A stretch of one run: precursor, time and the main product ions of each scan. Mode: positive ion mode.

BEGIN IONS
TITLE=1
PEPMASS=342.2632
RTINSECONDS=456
240.2288 100
155.1004 24
145.0959 18
159.1120 14
163.1063 13
119.0791 12
163.1412 12
121.0946 12
241.2298 12
133.0954 12
END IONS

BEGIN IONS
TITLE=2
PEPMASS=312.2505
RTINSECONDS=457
165.1216 100
277.2135 49
151.1062 25
133.0953 21
149.0909 17
147.1115 13
193.1549 12
155.1006 12
171.1111 11
181.1178 11
END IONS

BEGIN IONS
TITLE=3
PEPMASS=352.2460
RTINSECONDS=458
311.3103 100
329.3214 81
312.3128 26
350.2284 22
352.2433 18
330.3248 17
292.2239 11
309.2941 10
294.2389 8
277.2129 7
END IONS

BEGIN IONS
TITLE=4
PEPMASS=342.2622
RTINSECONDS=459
240.2284 100
155.1010 27
241.2327 26
135.1105 20
145.0956 15
340.3533 14
191.1017 13
204.9302 12
263.1943 12
165.1215 12
END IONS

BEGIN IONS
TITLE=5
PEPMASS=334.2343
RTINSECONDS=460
155.1011 100
227.1964 79
297.2881 71
166.8960 69
181.9232 56
152.1017 54
254.8619 52
167.1019 50
220.1255 50
205.1871 48
END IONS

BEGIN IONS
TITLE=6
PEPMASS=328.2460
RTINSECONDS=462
147.1113 100
151.1061 90
195.1330 89
155.1006 88
277.2115 87
149.0904 84
121.0958 80
165.1230 74
162.8286 71
179.1389 68
END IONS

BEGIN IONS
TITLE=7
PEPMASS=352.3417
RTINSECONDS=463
194.1102 100
236.1207 96
350.2274 86
227.1945 82
219.1689 81
276.1555 80
155.1030 75
275.1992 62
163.1062 56
276.2009 56
END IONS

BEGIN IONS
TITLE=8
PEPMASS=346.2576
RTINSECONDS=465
240.2283 100
227.1954 41
241.2329 34
155.1013 34
145.0956 18
194.9377 17
151.1055 17
135.1104 16
199.0028 16
177.1209 16
END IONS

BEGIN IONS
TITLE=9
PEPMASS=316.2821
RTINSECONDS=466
179.1379 100
219.1705 77
133.0950 65
180.1422 57
147.1116 53
256.2602 43
161.1271 40
151.1068 40
155.1009 33
163.1425 33
END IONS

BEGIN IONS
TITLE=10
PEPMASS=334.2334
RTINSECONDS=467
155.1018 100
292.2200 65
207.0065 59
169.0827 59
170.1117 57
190.8691 55
254.8660 52
171.1330 51
172.8581 50
164.8669 50
END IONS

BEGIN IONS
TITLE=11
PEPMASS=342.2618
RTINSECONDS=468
240.2279 100
261.2169 49
241.2327 43
149.0907 41
121.0951 38
155.1007 34
243.2066 32
153.0844 32
145.0950 29
172.1288 29
END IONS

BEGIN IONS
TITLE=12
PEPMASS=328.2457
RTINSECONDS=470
277.2128 100
141.0854 97
135.1114 79
155.1015 76
137.0898 75
147.1114 75
181.1535 70
193.1533 62
151.1064 58
163.1432 58
END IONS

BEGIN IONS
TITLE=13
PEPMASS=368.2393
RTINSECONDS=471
268.2607 100
206.1100 93
308.2920 93
194.1105 88
244.7880 65
335.2304 40
225.0410 37
293.2072 37
252.1158 30
266.1300 29
END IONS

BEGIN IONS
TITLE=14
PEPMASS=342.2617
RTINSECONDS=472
240.2284 100
149.0907 36
241.2318 35
154.1181 34
172.1287 22
125.0909 22
155.1002 22
263.1988 22
204.9310 20
133.0949 19
END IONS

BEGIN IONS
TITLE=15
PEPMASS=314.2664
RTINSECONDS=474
209.1122 100
255.2273 59
147.1112 49
179.1384 46
133.0954 45
155.1008 37
121.0948 34
161.1270 33
172.1285 32
195.1328 28
END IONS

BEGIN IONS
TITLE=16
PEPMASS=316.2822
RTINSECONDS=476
255.2285 100
256.2312 20
219.0753 4
219.1705 3
123.1109 3
187.0343 3
191.0805 3
159.0386 2
121.0955 2
298.3060 2
END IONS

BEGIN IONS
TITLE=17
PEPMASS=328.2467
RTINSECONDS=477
165.1223 100
181.1173 25
147.1105 24
149.0906 22
277.2141 22
163.1061 17
179.1376 15
166.1258 14
155.1013 14
148.1146 12
END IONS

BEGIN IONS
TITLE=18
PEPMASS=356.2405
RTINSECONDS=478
275.1973 100
255.2299 97
163.1067 84
293.2072 79
147.1125 71
159.1109 60
155.1014 52
247.2021 50
169.1170 47
133.0941 46
END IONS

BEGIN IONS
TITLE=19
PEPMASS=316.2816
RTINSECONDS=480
255.2280 100
256.2318 23
147.1111 21
219.1708 21
155.1007 17
121.0951 16
161.1262 15
133.0951 13
163.1424 10
189.1585 9
END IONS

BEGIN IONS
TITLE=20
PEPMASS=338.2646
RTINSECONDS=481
336.2498 100
240.2272 73
145.0949 73
261.2191 66
133.0957 62
192.8384 49
163.1053 47
243.2066 44
121.0940 43
338.2638 40
END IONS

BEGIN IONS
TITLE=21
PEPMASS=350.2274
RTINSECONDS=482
248.1219 100
249.1254 24
262.1389 16
147.0745 13
236.1230 13
234.1046 13
172.1281 11
250.0850 11
348.2117 11
147.1111 10
END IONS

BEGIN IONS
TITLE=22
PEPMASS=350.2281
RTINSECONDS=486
206.1116 100
248.1216 89
194.1107 56
205.1173 55
167.9118 52
236.1218 47
173.0886 45
192.0947 45
193.0980 38
276.1543 37
END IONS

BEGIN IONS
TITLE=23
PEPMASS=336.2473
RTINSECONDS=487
332.3138 100
333.3173 58
336.2487 14
334.3200 8
284.2921 8
285.2950 3
334.2330 3
END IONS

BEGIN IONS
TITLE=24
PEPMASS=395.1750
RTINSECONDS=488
379.3130 100
149.0186 51
182.9546 50
338.2661 44
306.2742 37
238.0478 36
380.3147 36
213.0404 35
154.9969 34
251.8439 33
END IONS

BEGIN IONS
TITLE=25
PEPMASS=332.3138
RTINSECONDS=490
284.2920 100
285.2953 21
332.3138 17
314.3029 4
270.2755 3
286.2990 2
END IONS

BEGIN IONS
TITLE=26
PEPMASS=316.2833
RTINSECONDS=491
298.3068 100
255.2276 61
219.1709 37
254.2813 32
133.0958 31
121.0958 28
135.1107 22
145.0950 22
256.2617 21
256.2322 20
END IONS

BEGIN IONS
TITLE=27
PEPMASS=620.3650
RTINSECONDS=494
415.2311 100
397.2206 97
227.1241 77
336.2494 52
416.2340 40
332.2173 29
292.2231 29
275.1981 29
245.1349 23
585.3255 22
END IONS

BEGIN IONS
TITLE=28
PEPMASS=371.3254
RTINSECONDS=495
268.2608 100
282.2770 20
269.2648 17
275.1973 9
371.3254 8
308.2937 7
255.2281 6
169.1162 6
293.2093 5
211.2007 5
END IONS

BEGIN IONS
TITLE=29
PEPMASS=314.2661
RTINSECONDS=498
121.0955 100
255.2280 96
219.1694 67
159.0155 66
179.1384 65
135.1113 65
298.3065 56
131.0787 56
155.1014 55
161.1278 53
END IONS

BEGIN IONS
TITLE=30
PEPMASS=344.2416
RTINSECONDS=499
240.2286 100
155.1012 72
255.2288 48
135.0741 45
141.0851 40
152.1001 32
153.0847 29
154.1175 27
269.1913 25
121.0955 25
END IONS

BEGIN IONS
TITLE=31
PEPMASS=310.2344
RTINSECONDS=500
247.2028 100
159.0149 84
179.1384 52
177.1218 46
147.1109 46
133.0956 42
165.1215 40
275.1979 36
293.2096 31
193.1173 31
END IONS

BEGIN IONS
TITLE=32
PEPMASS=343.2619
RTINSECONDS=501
240.2283 100
170.1125 28
141.0858 25
131.0794 24
135.1107 21
123.1108 20
241.1565 20
283.2585 20
159.1129 17
177.0856 17
END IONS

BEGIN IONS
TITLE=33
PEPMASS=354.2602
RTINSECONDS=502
296.2936 100
194.1100 90
198.0278 85
193.1176 79
275.1972 78
149.1266 59
155.1002 55
236.1213 54
167.1014 51
307.3076 50
END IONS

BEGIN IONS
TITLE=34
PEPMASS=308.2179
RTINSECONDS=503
247.2022 100
159.0149 81
206.1114 36
163.1062 32
193.1174 29
165.1231 29
308.2200 29
275.1988 24
151.1062 23
293.2092 23
END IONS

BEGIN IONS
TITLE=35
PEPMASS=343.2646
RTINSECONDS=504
296.2924 100
240.2286 60
155.1004 43
141.0841 21
297.2928 21
139.0697 20
269.1902 16
128.1007 16
135.1117 15
161.1275 14
END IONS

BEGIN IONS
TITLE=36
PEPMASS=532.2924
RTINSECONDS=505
332.2190 100
277.2152 96
309.1497 82
155.1009 75
261.2185 74
172.1279 66
225.0397 66
247.1400 60
167.1361 58
279.2296 57
END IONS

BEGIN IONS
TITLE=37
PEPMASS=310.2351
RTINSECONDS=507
247.2024 100
179.1012 56
165.1220 47
159.0152 47
163.1062 46
181.1167 38
169.1167 30
165.0859 28
275.1972 26
133.0954 25
END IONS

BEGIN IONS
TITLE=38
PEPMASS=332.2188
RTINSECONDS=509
332.2175 100
277.2132 56
155.1012 50
294.2393 23
169.1169 21
170.1129 19
279.2268 18
172.1277 15
295.2241 14
278.2172 14
END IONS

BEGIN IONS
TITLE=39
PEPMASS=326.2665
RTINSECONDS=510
165.1220 100
179.1381 99
135.1108 94
133.0948 89
139.0698 81
119.0802 78
193.1545 75
147.1108 75
277.2123 74
161.1267 73
END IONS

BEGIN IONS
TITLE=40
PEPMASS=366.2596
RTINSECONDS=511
320.2534 100
194.1106 66
268.2601 41
321.2566 39
176.1376 32
324.3244 31
244.7871 27
127.0699 22
165.9422 22
158.0046 20
END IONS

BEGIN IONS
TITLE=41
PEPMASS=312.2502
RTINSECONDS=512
247.2020 100
149.0907 26
248.2051 19
179.1378 16
275.1976 11
163.1063 10
121.0957 9
159.0157 9
169.1169 9
135.1105 8
END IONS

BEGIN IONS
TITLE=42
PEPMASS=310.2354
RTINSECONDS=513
247.2022 100
248.2056 22
149.0903 18
179.1382 11
275.1981 7
145.0957 5
163.1062 5
131.0800 5
135.1111 5
191.1019 4
END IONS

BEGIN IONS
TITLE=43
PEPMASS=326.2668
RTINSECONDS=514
147.1115 100
133.0947 94
135.1104 86
179.1384 76
119.0796 66
247.2015 61
149.1273 56
151.1067 52
245.2225 48
161.1269 42
END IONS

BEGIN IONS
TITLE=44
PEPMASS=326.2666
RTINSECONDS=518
179.1377 100
147.1109 86
247.2019 72
165.1214 67
155.1006 66
119.0801 61
133.0951 54
123.1107 51
277.2136 49
125.0892 47
END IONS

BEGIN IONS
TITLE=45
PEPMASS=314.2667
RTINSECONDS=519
247.2021 100
159.0157 75
248.2063 58
165.1220 52
219.1704 47
255.2284 47
149.0901 45
135.1115 43
145.0949 43
133.0968 42
END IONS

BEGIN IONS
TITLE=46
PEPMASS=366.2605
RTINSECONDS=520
320.2535 100
321.2592 15
194.1110 12
324.3236 12
268.2596 11
366.2598 10
244.1524 6
325.3282 6
323.3156 5
190.0817 5
END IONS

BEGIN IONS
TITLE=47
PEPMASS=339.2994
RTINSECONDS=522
240.2288 100
283.2605 59
165.1213 54
277.2133 48
323.2380 47
147.1106 46
149.1270 44
161.1272 37
121.0962 37
151.1063 33
END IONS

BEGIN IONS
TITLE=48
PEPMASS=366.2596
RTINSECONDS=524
320.2538 100
321.2562 22
366.2594 13
324.3244 12
318.2395 5
194.1115 5
178.9594 4
196.9713 4
322.2601 3
325.3263 3
END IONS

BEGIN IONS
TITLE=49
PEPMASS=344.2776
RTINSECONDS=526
280.2607 100
263.2336 91
245.2227 61
281.2446 52
298.2712 37
264.2371 19
299.2556 16
246.2258 12
253.2491 11
282.2482 11
END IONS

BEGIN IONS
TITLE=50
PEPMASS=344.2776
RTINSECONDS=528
245.2224 100
263.2339 58
161.1273 48
147.1113 45
133.0954 40
175.1426 37
155.1011 29
119.0791 28
123.1108 27
135.1106 26
END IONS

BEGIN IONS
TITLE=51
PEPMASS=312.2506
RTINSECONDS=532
247.2023 100
135.1098 22
248.2063 21
165.1217 21
237.8747 21
145.0948 19
193.1533 19
149.0899 18
151.1061 18
179.1382 17
END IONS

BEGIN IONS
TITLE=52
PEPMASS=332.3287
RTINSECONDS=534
240.2648 100
332.3295 31
277.8363 15
241.2681 14
249.8280 10
277.2105 8
285.8505 8
169.1167 7
229.1549 6
133.0950 6
END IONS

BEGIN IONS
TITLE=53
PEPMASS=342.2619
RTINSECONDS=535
240.2287 100
245.2234 94
147.1111 79
135.1107 72
340.3559 60
283.2602 58
133.0956 48
155.1004 47
175.1423 43
161.1268 40
END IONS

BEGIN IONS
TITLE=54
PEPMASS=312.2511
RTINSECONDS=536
247.2017 100
193.1546 29
179.1381 25
155.1012 24
248.2051 22
165.1225 20
149.0911 20
133.0948 19
233.1858 18
255.2287 17
END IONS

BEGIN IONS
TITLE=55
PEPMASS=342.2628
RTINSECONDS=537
240.2275 100
135.1106 99
133.0956 75
245.2234 73
340.3559 67
147.1105 63
283.2589 53
123.1103 50
153.1214 48
263.2358 48
END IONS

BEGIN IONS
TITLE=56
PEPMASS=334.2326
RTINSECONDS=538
240.2657 100
332.3296 47
331.2117 30
154.9971 23
241.2668 21
133.0946 21
277.8364 21
206.1121 21
164.8691 20
267.8429 20
END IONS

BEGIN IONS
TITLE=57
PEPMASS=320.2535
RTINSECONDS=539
219.1702 100
209.1132 61
155.1007 53
154.9978 44
255.2288 44
135.9215 40
282.3133 40
220.1731 40
219.8568 36
225.0490 36
END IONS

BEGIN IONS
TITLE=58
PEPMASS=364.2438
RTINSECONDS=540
318.2381 100
364.2445 68
320.2538 59
324.3228 20
178.9594 17
194.1096 16
319.2415 15
196.9706 15
321.2561 14
182.9556 13
END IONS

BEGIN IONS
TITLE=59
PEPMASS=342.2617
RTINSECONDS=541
135.1103 100
121.0958 74
283.2594 58
340.3555 58
240.2285 57
147.1108 56
243.2064 54
149.1265 54
261.2180 52
159.1115 52
END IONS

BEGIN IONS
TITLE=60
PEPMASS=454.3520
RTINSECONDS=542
245.2226 100
172.1283 81
154.1161 71
155.1022 60
263.2348 58
170.1129 58
118.0816 52
264.2363 47
142.1168 45
279.2285 45
END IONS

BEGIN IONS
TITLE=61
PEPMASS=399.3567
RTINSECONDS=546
296.2919 100
297.2954 21
283.2609 21
309.2771 10
284.2641 4
311.2925 2
298.2995 2
END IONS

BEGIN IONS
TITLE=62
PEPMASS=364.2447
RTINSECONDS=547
324.3241 100
318.2373 24
364.2436 21
320.2530 14
194.1099 7
319.2408 6
244.1540 3
192.0933 3
262.2213 3
133.0947 2
END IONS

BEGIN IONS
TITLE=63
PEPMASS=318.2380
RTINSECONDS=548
255.2282 100
219.1709 71
318.2358 45
133.9241 36
169.0134 35
133.0955 32
140.9820 31
161.1278 30
170.0072 28
244.0429 27
END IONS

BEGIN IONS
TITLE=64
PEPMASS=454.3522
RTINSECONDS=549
245.2225 100
452.4819 87
239.0578 83
280.2601 78
252.0644 76
279.2283 74
256.0565 70
282.0741 68
140.9810 60
169.1157 56
END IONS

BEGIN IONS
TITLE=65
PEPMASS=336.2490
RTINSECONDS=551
220.1268 100
221.1300 13
234.1433 5
278.2456 3
179.1367 3
336.2487 2
295.2711 2
189.1598 2
END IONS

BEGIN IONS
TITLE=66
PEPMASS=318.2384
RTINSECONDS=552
219.1698 100
255.2282 60
318.2388 57
155.9890 31
169.0134 29
256.2585 26
233.8513 25
121.0950 23
155.1005 23
133.9245 22
END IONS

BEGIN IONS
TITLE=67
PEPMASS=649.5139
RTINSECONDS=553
336.2492 100
220.1266 89
318.2386 43
337.2528 19
319.2418 15
334.2329 15
221.1306 11
352.2443 7
151.0912 6
165.1071 6
END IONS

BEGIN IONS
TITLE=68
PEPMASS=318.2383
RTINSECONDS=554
318.2377 100
219.1705 73
155.1013 63
255.2289 59
155.9902 49
161.1274 33
170.0047 24
154.9956 24
169.0143 23
137.0903 23
END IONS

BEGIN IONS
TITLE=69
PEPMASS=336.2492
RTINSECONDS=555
220.1268 100
295.2714 15
278.2456 11
221.1320 7
261.2171 6
154.1172 4
169.1169 4
234.1425 4
135.1118 4
336.2474 3
END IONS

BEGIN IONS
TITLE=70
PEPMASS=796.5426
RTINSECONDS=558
277.2131 100
318.2383 75
233.1849 41
177.1073 40
133.0802 28
319.2426 21
321.2404 19
278.2155 19
303.2299 15
259.2025 15
END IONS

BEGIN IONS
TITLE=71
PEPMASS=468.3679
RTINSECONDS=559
170.1129 100
279.2305 87
172.1283 83
318.2373 78
225.0405 75
296.2565 75
280.2604 73
277.2125 68
245.2242 64
154.1171 56
END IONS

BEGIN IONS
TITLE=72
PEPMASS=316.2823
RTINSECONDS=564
255.2289 100
298.2713 31
256.2317 16
299.2752 9
254.2436 8
219.1702 6
116.0649 4
173.1285 3
134.0757 3
155.1003 3
END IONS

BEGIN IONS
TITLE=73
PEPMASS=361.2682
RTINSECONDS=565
320.2534 100
358.3466 69
318.2374 56
133.0945 42
219.2079 40
135.1119 36
359.3461 34
125.0897 32
243.2075 31
137.1256 30
END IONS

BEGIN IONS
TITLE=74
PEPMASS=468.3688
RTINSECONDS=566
282.2760 100
170.1125 86
155.1006 64
277.2126 47
175.1429 35
318.2376 35
245.2221 34
263.2346 33
172.1287 31
141.9538 31
END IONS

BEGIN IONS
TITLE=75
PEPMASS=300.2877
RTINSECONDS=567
121.0956 100
240.2649 76
135.1111 72
169.1172 67
189.8603 57
153.1212 52
298.3433 51
136.1142 45
212.2330 41
149.1268 39
END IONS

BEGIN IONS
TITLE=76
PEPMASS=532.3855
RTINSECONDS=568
318.2385 100
277.2133 61
233.1870 29
177.1065 23
270.2404 20
319.2419 19
209.1126 15
309.1478 15
220.1274 14
403.2320 14
END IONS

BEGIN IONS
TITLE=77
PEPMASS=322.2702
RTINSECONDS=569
186.2162 100
215.8867 49
230.8604 39
220.8637 30
121.0950 30
133.0958 29
149.1270 27
147.1112 26
319.2409 25
175.1416 25
END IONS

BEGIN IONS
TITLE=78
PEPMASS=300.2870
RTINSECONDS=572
169.1168 100
170.1203 45
135.1111 28
240.2645 24
121.0955 16
153.1211 13
149.1271 10
136.1144 9
167.1375 9
282.2763 8
END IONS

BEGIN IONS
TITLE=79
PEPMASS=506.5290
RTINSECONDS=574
506.5298 100
268.2967 87
266.2815 33
318.2386 20
269.2996 19
256.2592 10
504.5142 9
239.2329 8
267.2839 6
215.9727 5
END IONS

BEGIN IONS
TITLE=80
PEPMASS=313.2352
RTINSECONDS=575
247.2025 100
255.2281 39
155.1017 30
147.1104 28
165.1222 28
149.0910 25
161.1273 23
131.0782 19
137.0910 18
179.1385 18
END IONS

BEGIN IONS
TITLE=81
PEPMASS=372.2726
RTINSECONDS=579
324.3244 100
283.2595 76
311.2919 38
325.3273 25
268.2617 17
284.2635 16
133.0953 15
244.7888 13
263.2365 13
368.4237 13
END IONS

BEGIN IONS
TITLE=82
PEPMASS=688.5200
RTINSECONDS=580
318.2381 100
177.1077 69
366.2598 51
279.2291 42
133.0803 37
155.1016 35
364.2434 34
503.3050 32
221.1341 28
378.2216 28
END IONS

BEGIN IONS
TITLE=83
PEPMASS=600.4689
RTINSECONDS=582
318.2375 100
177.1068 80
133.0800 63
311.2928 32
415.2534 27
320.2542 25
288.2515 19
221.1315 17
296.2560 16
290.2062 16
END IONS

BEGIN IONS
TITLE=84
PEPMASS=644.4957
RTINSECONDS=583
318.2379 100
319.2404 20
336.2484 15
334.2338 15
320.2532 13
350.2283 11
133.0797 10
332.2181 9
177.1077 9
302.2417 9
END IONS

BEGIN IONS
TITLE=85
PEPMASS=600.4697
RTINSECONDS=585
215.1231 100
311.2925 89
318.2378 64
177.1067 33
133.0798 33
312.2953 23
290.2070 23
216.1263 19
415.2538 18
319.2399 18
END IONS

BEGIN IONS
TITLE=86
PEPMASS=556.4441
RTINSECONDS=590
227.1961 100
133.0803 71
155.1013 56
318.2397 49
371.2247 45
177.1066 44
311.2930 42
263.2343 40
383.2027 40
283.2620 40
END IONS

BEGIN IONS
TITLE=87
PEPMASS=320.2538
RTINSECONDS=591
255.2277 100
219.1696 91
318.2379 66
172.8568 64
154.1174 42
163.1045 32
172.1270 29
301.1401 28
233.9728 26
194.1073 24
END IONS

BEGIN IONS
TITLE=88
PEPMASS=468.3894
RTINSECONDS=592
170.1124 100
279.2293 27
263.2343 26
155.1012 25
280.2600 24
245.2223 21
194.1101 19
172.1277 15
152.1019 15
133.0801 15
END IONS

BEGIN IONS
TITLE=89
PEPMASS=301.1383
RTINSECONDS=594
212.2344 100
206.9661 69
155.1012 68
254.2434 67
139.1051 61
131.0750 53
172.1278 52
136.1140 49
161.1271 46
189.8598 45
END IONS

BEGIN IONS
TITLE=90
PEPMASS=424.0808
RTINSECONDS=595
221.9564 100
149.0175 66
248.9448 25
177.9670 14
239.9676 13
222.9596 12
149.9705 11
278.0214 11
193.9617 11
266.9558 10
END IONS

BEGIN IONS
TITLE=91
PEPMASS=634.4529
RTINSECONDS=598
291.2290 100
318.2380 95
247.2018 56
177.1067 24
319.2416 20
133.0800 19
292.2314 19
320.2529 14
165.0855 14
336.2506 12
END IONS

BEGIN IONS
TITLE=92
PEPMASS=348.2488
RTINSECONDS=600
247.0737 100
291.0654 85
227.1969 44
245.0600 21
265.0857 20
248.0781 16
302.2436 16
283.2596 13
292.0678 13
155.0997 11
END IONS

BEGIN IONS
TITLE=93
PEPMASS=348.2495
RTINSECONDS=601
247.0739 100
291.0638 81
302.2419 29
155.1007 27
245.0593 25
247.0365 19
227.1961 16
194.1105 16
303.2466 15
248.0773 14
END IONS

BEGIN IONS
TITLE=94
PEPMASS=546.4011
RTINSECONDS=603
291.2293 100
247.2023 90
165.0856 40
133.0799 28
177.1069 21
292.2326 21
209.1129 20
403.2313 16
248.2052 16
302.2426 13
END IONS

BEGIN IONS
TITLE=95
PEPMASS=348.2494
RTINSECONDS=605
291.0656 100
247.0753 88
302.2432 67
137.1017 26
248.1229 26
161.1279 23
283.2581 21
276.1547 21
309.0777 20
303.2465 20
END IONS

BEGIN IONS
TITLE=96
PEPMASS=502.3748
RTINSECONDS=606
268.2973 100
266.2816 36
247.2023 35
291.2291 32
165.0861 16
256.2599 12
209.1126 12
359.2056 11
269.3008 9
228.2283 9
END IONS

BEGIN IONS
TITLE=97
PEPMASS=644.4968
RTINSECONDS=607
318.2382 100
302.2430 34
319.2416 23
133.0800 6
303.2466 6
177.1066 5
320.2525 5
348.2492 4
334.2346 3
336.2493 3
END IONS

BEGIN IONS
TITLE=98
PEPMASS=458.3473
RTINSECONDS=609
247.2018 100
228.2276 78
291.2297 66
209.1114 61
165.0857 59
121.0588 33
133.0803 28
315.1779 26
248.2049 25
318.2381 19
END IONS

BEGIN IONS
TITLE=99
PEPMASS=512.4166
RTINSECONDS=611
133.0799 100
177.1071 75
327.1989 70
508.5444 59
509.5485 50
283.1725 22
239.1446 13
328.2021 11
510.5506 10
221.1336 10
END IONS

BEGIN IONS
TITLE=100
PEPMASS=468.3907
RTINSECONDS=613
133.0800 100
283.1727 58
177.1074 52
170.1124 45
239.1446 35
227.1962 29
195.1180 22
270.2393 20
263.2342 11
277.2132 10
END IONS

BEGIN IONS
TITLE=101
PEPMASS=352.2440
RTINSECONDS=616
194.1111 100
236.1213 35
137.1014 30
299.7820 29
227.1970 25
195.1109 22
210.1056 20
350.2290 20
150.0840 18
349.1783 17
END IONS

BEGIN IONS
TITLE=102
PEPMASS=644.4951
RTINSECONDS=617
318.2382 100
319.2410 20
302.2424 16
177.1067 8
320.2525 7
336.2486 6
133.0796 6
334.2335 6
350.2296 5
280.2610 5
END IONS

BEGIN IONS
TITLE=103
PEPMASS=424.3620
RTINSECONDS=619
256.2603 100
324.3243 88
133.0798 59
239.1449 53
177.1062 30
325.3263 24
257.2631 24
155.1001 23
172.1282 23
209.0438 13
END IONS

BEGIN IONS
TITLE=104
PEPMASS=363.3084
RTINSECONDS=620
320.2530 100
318.2377 69
319.2407 27
321.2555 26
210.1061 25
154.9957 19
244.1536 19
194.1103 16
114.0852 15
133.0798 14
END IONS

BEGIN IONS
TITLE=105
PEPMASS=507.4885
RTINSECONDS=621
254.2444 100
268.2970 84
219.2065 35
237.2174 30
266.2815 20
255.2478 19
269.3002 19
256.2599 13
504.5149 7
220.2093 7
END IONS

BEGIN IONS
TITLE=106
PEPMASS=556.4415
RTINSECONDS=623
133.0796 100
177.1062 73
194.1112 32
366.2610 30
311.2919 28
507.5324 23
277.2140 22
224.1219 20
283.2598 20
396.3831 18
END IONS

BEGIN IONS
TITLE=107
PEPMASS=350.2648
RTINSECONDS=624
194.1104 100
155.1008 99
137.1010 33
172.1272 33
248.1230 26
210.1040 25
236.1230 23
156.1044 18
184.0212 17
183.9973 17
END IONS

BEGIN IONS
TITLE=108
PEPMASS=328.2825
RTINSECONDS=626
247.2380 100
135.1107 94
240.2648 89
149.1269 87
282.2764 87
265.2494 75
326.3768 64
163.1426 44
121.0954 44
215.8846 39
END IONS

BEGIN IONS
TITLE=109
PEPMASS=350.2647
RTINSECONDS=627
155.1000 100
304.2573 73
236.1217 71
194.1103 71
285.2651 65
137.1022 46
154.1172 43
247.0740 42
172.1260 38
227.1955 38
END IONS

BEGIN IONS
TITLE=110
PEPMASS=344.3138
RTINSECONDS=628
283.2603 100
326.3029 36
284.2639 21
341.2645 10
327.3058 8
340.3546 7
341.3585 5
240.2285 5
155.1008 4
340.3923 4
END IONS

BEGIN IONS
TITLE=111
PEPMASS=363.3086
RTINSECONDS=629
320.2534 100
318.2388 31
319.2403 16
155.1008 15
194.1094 15
244.1516 14
280.1523 14
321.2577 13
123.1106 10
360.3617 10
END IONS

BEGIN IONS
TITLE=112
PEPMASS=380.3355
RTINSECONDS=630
332.2164 100
190.1539 60
133.0792 59
190.0800 55
340.3561 55
195.1184 42
170.0040 35
256.2587 33
184.0219 31
155.9903 28
END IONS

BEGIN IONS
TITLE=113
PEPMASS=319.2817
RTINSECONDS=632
255.2289 100
219.1697 90
215.8609 47
135.9203 32
155.1023 30
133.9243 29
155.9903 26
149.1272 23
183.9964 21
256.2318 21
END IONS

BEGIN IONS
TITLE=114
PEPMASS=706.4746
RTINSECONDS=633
291.2286 100
177.1069 63
133.0798 58
247.2021 54
205.1022 27
292.2316 25
366.2612 23
221.1343 21
335.2553 12
706.4742 12
END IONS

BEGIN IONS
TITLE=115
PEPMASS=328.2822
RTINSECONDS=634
326.3760 100
240.2645 78
215.8849 69
282.2765 55
121.0078 54
247.2393 48
121.0952 41
149.1268 39
135.1113 36
161.1262 35
END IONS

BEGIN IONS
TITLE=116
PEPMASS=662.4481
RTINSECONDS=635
291.2289 100
247.2018 62
318.2382 53
133.0800 39
177.1071 39
366.2606 30
495.2662 30
551.3297 28
302.2427 26
292.2318 23
END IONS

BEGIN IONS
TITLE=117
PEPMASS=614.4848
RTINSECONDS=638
318.2379 100
133.0799 78
177.1067 74
291.2284 63
415.2529 37
247.2019 33
319.2410 21
221.1341 18
371.2263 13
165.0856 11
END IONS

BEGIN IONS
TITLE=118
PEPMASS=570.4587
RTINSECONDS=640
133.0799 100
177.1069 99
291.2288 73
371.2263 56
247.2022 55
165.0855 22
284.2919 19
221.1333 18
209.1125 18
327.1995 16
END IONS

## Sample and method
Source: Aspergillus nidulans
Mass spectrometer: impact II
Study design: Aspergillus nidulans FGSC A4 was grown in three different media (YPD, AF6 and EG:JM) and profiled by LC-MS/MS. The design compares the metabolite profiles across growth media.
Strain: FGSC A4
Method: Bruker impact II
Medium: EG:JM
Project: Aspergillus nidulans FGSC A4 in different media
MassIVE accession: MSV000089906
